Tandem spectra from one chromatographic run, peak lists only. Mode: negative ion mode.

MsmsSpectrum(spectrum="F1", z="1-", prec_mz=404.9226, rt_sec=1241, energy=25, msms=[(202.9283,1.00),(230.5004,0.70),(90.5575,0.67),(85.6991,0.65),(120.2468,0.62),(87.6649,0.59),(81.8937,0.56),(75.2440,0.51)])

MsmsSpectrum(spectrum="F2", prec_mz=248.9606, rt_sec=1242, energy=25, msms=[(112.9845,1.00)])

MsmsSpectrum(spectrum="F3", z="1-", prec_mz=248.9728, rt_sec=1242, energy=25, msms=[(248.9728,1.00),(112.9846,0.34)])

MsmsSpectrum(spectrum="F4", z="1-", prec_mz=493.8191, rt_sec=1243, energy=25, msms=[(301.2245,1.00),(401.8096,0.64),(429.8117,0.44),(88.0093,0.34),(414.3155,0.34)])

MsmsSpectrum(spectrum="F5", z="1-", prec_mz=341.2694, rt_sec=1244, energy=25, msms=[(75.0075,1.00),(297.2443,0.48),(301.2115,0.46),(341.2701,0.25),(283.2665,0.21),(313.2372,0.19),(76.9424,0.14),(301.2481,0.14)])

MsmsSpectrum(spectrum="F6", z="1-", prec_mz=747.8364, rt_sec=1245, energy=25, msms=[(339.9110,1.00),(301.2267,0.99),(687.5497,0.51),(407.9034,0.40),(112.9843,0.37),(517.7411,0.33),(119.8637,0.24)])

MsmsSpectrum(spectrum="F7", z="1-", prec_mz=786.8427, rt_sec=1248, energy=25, msms=[(242.9429,1.00),(310.9312,0.73),(301.2105,0.45),(378.9184,0.40),(226.9627,0.38),(168.0480,0.36),(99.8823,0.35),(143.8153,0.33),(125.9577,0.33)])

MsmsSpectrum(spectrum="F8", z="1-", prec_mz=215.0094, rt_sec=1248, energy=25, msms=[(215.0092,1.00),(215.1277,0.01),(214.9599,0.01),(215.0479,0.01),(215.0575,0.01)])

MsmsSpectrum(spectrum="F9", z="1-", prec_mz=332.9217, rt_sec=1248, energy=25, msms=[(112.9850,1.00),(265.1482,0.52),(173.0657,0.16),(196.1570,0.14)])

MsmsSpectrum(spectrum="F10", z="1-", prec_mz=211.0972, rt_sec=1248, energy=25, msms=[(211.0969,1.00),(167.1431,0.99),(167.1065,0.84),(167.0703,0.41),(205.9597,0.36),(123.0798,0.32)])

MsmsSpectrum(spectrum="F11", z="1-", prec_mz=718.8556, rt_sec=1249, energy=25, msms=[(242.9440,1.00),(174.9558,0.61),(226.8181,0.49),(310.9301,0.31),(144.9135,0.26),(378.9173,0.23),(504.7144,0.23),(301.2384,0.20),(226.9647,0.20),(119.8967,0.19),(496.1490,0.18),(322.6937,0.18),(78.9025,0.17)])

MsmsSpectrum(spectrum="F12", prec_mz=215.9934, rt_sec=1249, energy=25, msms=[(215.9931,1.00),(144.0080,0.02)])

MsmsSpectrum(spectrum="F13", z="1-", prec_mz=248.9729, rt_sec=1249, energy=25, msms=[(248.9728,1.00),(112.9846,0.22)])

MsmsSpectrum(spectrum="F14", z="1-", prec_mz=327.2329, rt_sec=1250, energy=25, msms=[(146.9375,1.00),(301.2181,0.85),(283.2426,0.63),(190.9284,0.63),(75.0074,0.48),(319.0350,0.32),(76.9083,0.29)])

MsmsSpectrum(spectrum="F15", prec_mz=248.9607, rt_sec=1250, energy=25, msms=[(112.9846,1.00)])

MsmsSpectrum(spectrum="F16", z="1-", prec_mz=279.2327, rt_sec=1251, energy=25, msms=[(279.2326,1.00),(268.9099,0.02)])

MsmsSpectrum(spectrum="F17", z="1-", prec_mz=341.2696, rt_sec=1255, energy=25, msms=[(75.0076,1.00),(297.2439,0.45),(283.2648,0.44),(341.2740,0.35),(301.2172,0.22),(275.2994,0.21),(165.8975,0.20)])

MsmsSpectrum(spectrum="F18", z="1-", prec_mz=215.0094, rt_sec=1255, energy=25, msms=[(215.0092,1.00),(215.1275,0.01),(215.0578,0.01),(215.0484,0.01),(214.9597,0.01)])

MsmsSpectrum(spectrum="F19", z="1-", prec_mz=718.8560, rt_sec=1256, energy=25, msms=[(242.9434,1.00),(174.9552,0.58),(301.2087,0.57),(310.9316,0.54),(255.2328,0.39),(301.2428,0.36),(110.9443,0.35),(226.9646,0.33),(378.9171,0.33)])

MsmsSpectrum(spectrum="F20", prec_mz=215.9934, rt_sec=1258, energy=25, msms=[(215.9928,1.00),(144.0082,0.03)])

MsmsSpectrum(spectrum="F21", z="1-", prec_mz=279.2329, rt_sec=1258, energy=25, msms=[(279.2327,1.00),(90.9025,0.03)])

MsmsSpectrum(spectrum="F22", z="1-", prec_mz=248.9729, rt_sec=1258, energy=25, msms=[(248.9728,1.00),(112.9846,0.15)])

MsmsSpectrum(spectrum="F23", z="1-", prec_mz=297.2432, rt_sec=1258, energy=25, msms=[(297.2431,1.00),(160.9750,0.07)])

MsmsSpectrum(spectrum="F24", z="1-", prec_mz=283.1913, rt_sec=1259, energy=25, msms=[(283.1931,1.00),(265.1802,0.16),(197.2538,0.15),(200.1350,0.12),(170.1573,0.12),(81.0186,0.11),(147.8641,0.10),(167.1774,0.10)])

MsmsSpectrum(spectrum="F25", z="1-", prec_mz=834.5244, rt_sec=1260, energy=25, msms=[(283.2635,1.00),(303.2339,0.69),(419.2562,0.44),(766.5381,0.44),(774.5303,0.42),(747.4996,0.39),(834.5251,0.31),(255.2328,0.28),(152.9947,0.27),(437.2652,0.25),(214.9469,0.24),(285.6859,0.22),(214.2314,0.20)])

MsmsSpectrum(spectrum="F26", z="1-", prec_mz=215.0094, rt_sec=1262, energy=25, msms=[(215.0091,1.00),(215.1272,0.01),(214.9593,0.01),(215.0480,0.01)])

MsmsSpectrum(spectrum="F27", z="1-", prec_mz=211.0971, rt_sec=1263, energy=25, msms=[(211.0969,1.00),(167.1433,0.48),(167.1071,0.44)])

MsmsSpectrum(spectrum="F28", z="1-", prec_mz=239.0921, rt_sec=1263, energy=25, msms=[(195.1391,1.00),(239.0933,0.79),(102.9559,0.65),(227.2583,0.64),(147.8095,0.29),(223.0274,0.27),(149.9332,0.25),(170.9758,0.21)])

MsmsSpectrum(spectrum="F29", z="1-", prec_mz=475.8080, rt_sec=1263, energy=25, msms=[(401.8089,1.00),(475.8072,0.50),(334.2428,0.38),(203.9348,0.38)])

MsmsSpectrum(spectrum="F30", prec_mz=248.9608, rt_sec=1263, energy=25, msms=[(112.9845,1.00)])

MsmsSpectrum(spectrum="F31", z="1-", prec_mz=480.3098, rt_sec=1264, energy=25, msms=[(255.2326,1.00),(283.2643,0.94),(480.3126,0.61),(301.2227,0.30),(184.8033,0.18)])

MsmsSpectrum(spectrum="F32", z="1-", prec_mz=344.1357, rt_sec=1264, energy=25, msms=[(228.1495,1.00),(228.1273,0.79),(301.2372,0.65),(256.0169,0.60),(211.9089,0.59),(165.9401,0.58),(95.0275,0.54),(118.8601,0.50)])

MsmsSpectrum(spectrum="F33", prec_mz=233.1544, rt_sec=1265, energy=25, msms=[(233.1543,1.00),(159.0651,0.10),(188.9420,0.08),(100.9248,0.05),(97.0647,0.04),(117.9278,0.04),(116.9193,0.03),(176.9419,0.03),(115.9191,0.03),(231.2940,0.03),(177.9054,0.02),(77.9017,0.02)])

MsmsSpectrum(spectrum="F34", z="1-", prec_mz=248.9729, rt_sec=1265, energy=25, msms=[(248.9729,1.00),(112.9846,0.13),(154.9729,0.01)])

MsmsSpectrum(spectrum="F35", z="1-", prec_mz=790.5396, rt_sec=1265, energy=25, msms=[(327.2327,1.00),(790.5444,0.59),(283.2701,0.57),(255.2328,0.29),(228.9349,0.18),(480.3119,0.13),(87.1046,0.12),(240.2366,0.12),(256.9972,0.12),(390.7160,0.11),(389.1474,0.11),(98.0017,0.10)])

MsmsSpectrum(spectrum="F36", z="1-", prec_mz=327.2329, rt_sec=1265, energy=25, msms=[(283.2437,1.00),(75.0078,0.77),(218.0334,0.48)])

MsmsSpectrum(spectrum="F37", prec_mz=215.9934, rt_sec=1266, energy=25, msms=[(215.9931,1.00),(144.0080,0.02)])

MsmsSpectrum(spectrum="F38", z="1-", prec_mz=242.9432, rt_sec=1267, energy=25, msms=[(174.9551,1.00),(146.9601,0.27),(226.8182,0.13),(225.1503,0.09),(197.2481,0.05),(146.8509,0.04),(87.9970,0.03)])

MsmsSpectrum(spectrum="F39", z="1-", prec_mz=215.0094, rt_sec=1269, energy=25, msms=[(215.0092,1.00),(215.1276,0.01),(214.9606,0.01),(215.0588,0.01),(214.9701,0.01),(215.0479,0.01)])

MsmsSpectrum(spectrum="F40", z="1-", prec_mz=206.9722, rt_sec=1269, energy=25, msms=[(162.9820,1.00),(206.9725,0.58),(118.9920,0.13),(121.0288,0.13),(164.8947,0.10),(163.1112,0.09),(163.0754,0.07),(139.0056,0.07),(163.0036,0.06),(189.0918,0.05),(202.1399,0.05)])

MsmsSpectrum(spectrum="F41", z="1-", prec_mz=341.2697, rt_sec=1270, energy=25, msms=[(75.0075,1.00),(301.2303,0.63),(297.2426,0.57),(283.2636,0.47),(341.2685,0.26),(185.1734,0.25),(301.1933,0.24),(317.6878,0.20),(260.2865,0.19),(152.8746,0.19),(143.8968,0.19)])

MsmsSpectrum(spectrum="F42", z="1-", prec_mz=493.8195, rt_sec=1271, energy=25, msms=[(301.2194,1.00),(401.8073,0.86),(297.9394,0.64),(459.4074,0.58)])

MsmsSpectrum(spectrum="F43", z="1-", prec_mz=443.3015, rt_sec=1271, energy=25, msms=[(113.0233,1.00),(228.8050,0.75),(301.2089,0.47),(399.2401,0.45),(197.2434,0.42),(169.8365,0.42),(329.1091,0.41),(140.9414,0.41),(76.0941,0.40),(154.1068,0.37)])

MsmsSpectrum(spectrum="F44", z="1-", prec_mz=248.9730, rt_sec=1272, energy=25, msms=[(248.9729,1.00),(112.9846,0.08),(154.9727,0.01)])

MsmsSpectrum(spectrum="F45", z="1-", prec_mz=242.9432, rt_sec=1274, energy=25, msms=[(174.9552,1.00),(146.9604,0.25),(226.8073,0.07),(226.8337,0.06),(225.1485,0.06),(225.1124,0.04),(125.0961,0.04),(200.0565,0.04),(168.0654,0.03),(168.7901,0.03),(234.7353,0.03)])

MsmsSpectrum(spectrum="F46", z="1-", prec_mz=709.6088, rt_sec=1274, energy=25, msms=[(419.9606,1.00),(428.3977,0.78),(571.4006,0.75),(296.8242,0.73),(303.0794,0.66),(130.9614,0.65),(130.9503,0.63)])

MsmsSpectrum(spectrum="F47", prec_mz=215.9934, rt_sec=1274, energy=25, msms=[(215.9929,1.00),(144.0078,0.02)])

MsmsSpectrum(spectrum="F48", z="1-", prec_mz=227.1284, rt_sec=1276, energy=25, msms=[(158.9775,1.00),(130.9827,0.36),(227.1287,0.32),(183.1383,0.27),(165.1272,0.08),(115.9197,0.06),(135.0319,0.04)])

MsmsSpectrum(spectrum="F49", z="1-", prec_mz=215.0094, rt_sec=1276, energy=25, msms=[(215.0092,1.00),(215.1270,0.01),(214.9595,0.01),(215.0480,0.01),(215.0573,0.01)])

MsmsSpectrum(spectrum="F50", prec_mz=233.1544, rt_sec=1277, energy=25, msms=[(233.1542,1.00),(159.0654,0.11),(188.9423,0.06),(116.9195,0.05),(229.0836,0.04),(97.0647,0.04),(100.9246,0.04),(99.9244,0.03),(144.9508,0.03),(110.9426,0.02),(176.9421,0.02),(86.9043,0.02)])

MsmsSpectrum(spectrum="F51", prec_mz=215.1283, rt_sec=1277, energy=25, msms=[(215.0092,1.00),(215.1276,0.01),(214.9604,0.01),(215.0582,0.01),(215.0482,0.01)])

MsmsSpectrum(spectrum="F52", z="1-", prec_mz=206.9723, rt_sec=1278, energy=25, msms=[(162.9819,1.00),(206.9722,0.54),(118.9917,0.16),(121.0276,0.07),(144.9163,0.05)])

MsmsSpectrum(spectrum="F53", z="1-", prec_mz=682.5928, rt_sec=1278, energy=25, msms=[(227.1175,1.00),(77.9631,0.43),(478.2188,0.40),(239.0824,0.39),(556.3327,0.38)])

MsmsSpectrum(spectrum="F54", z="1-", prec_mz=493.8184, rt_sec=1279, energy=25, msms=[(228.2184,1.00),(301.2356,0.79),(301.2021,0.50),(407.2918,0.43),(100.0376,0.40),(161.8264,0.40),(459.8650,0.40),(144.9210,0.39)])

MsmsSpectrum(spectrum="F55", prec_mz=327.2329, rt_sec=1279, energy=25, msms=[(283.2436,1.00),(306.8728,0.45),(281.2474,0.42),(301.2375,0.42),(231.2771,0.41),(114.9036,0.39)])

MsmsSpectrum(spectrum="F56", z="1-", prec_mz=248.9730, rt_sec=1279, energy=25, msms=[(248.9728,1.00),(112.9846,0.06),(154.9727,0.01)])

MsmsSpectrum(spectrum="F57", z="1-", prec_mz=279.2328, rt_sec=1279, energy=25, msms=[(279.2324,1.00),(179.0830,0.02)])

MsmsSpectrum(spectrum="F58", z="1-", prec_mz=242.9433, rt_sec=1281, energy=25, msms=[(174.9552,1.00),(146.9606,0.26),(226.8129,0.08),(225.1488,0.07)])

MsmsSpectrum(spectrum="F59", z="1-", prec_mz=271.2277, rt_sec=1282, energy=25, msms=[(271.2280,1.00),(225.2225,0.05)])

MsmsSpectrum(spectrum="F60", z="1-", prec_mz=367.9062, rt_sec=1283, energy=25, msms=[(231.9323,1.00),(187.9412,0.78),(301.2121,0.63),(161.9438,0.18)])

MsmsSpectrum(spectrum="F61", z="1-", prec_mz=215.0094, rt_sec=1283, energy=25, msms=[(215.0091,1.00),(215.1274,0.01),(215.0583,0.01),(214.9608,0.01),(215.0481,0.01)])

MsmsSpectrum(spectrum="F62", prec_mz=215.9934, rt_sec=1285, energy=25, msms=[(215.9931,1.00),(144.0079,0.02),(125.8727,0.01),(157.8624,0.01)])

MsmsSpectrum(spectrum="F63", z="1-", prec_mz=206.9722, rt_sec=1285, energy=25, msms=[(162.9822,1.00),(206.9722,0.47),(118.9921,0.18),(163.0026,0.07),(121.0281,0.05),(163.1124,0.05),(139.0061,0.04),(163.0751,0.04)])

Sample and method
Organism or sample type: Mus musculus
Acquired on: Thermo Q Exactive Plus Orbitrap
Sample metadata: method: negative mode, reversed phase C18; genotype: wild type; material: liver; treatment: 24 h fasting, no NAC; chromatography: Reversed phase; ACQUITY UPLC CSH C18 (100 x 2.1mm,1.7um)
Title: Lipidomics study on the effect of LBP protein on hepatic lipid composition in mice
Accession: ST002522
